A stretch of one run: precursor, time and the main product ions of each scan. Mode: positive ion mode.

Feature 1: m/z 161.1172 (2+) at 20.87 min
174.2212 7
165.4114 7
156.2036 7
155.9643 11
137.7414 7
133.1011 12
133.0648 17
119.9711 13
119.9675 43
119.0856 15
118.9674 27
105.0699 13
87.0440 100
78.3124 6
66.9650 7
66.7779 6
65.8519 7
65.1742 6
59.0494 9
57.0701 15
56.8349 7

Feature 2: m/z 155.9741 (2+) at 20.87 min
173.9848 10
160.9869 3
155.9744 5
150.9689 100
132.9583 82
129.9949 6
111.9844 44
97.0761 15
90.9476 4
88.9684 6
70.9579 37
58.0653 13

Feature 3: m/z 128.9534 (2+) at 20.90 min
128.9534 100
83.0854 2
69.0699 2
68.9971 2
62.9819 25
59.9304 1
55.0545 2

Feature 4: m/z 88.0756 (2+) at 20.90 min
88.0757 100
72.9981 4
70.0652 22
60.0446 2
56.0497 1

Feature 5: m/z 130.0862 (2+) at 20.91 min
130.0863 7
89.0597 100
88.0757 9
86.0058 29

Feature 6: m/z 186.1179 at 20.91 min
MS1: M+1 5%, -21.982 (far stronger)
186.1181 100
115.8913 7
82.9191 6
66.9678 6
50.9030 5

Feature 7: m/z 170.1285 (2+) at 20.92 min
170.1288 10
112.0757 3
111.0917 100
93.0573 13
92.0494 16
70.0652 14
68.0496 8
59.0606 6

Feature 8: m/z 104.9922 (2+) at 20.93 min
108.0388 56
97.6252 55
96.3213 49
95.0493 69
92.6811 58
91.6220 55
87.0441 100
84.9766 54
76.3052 49
73.1223 53
71.5591 50
63.0601 54
62.8262 53
58.2455 51

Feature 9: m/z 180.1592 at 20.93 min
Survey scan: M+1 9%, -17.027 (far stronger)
146.1366 21
139.9960 52
138.9927 100
114.8431 19
107.9243 19
90.0173 24
80.8794 21
51.0804 16

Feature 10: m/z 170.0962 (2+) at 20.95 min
170.0964 100
112.0757 2
111.0917 46
93.0573 7
92.0495 7
70.0652 6
68.0495 3
59.0607 2

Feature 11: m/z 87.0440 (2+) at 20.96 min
87.0440 100
78.0872 2
71.8629 2
70.4779 2
70.0652 11
69.0335 9
59.3438 2
59.0494 20

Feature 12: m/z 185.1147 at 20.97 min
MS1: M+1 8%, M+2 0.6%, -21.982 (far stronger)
185.1149 100
174.9915 1
158.1240 1
121.1012 1
107.9361 1
107.0857 1
97.0648 1
68.9972 1
65.0055 1
57.0701 1

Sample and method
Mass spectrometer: Thermo Exactive Plus Orbitrap
Method: HILIC, positive mode
Run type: blank
Data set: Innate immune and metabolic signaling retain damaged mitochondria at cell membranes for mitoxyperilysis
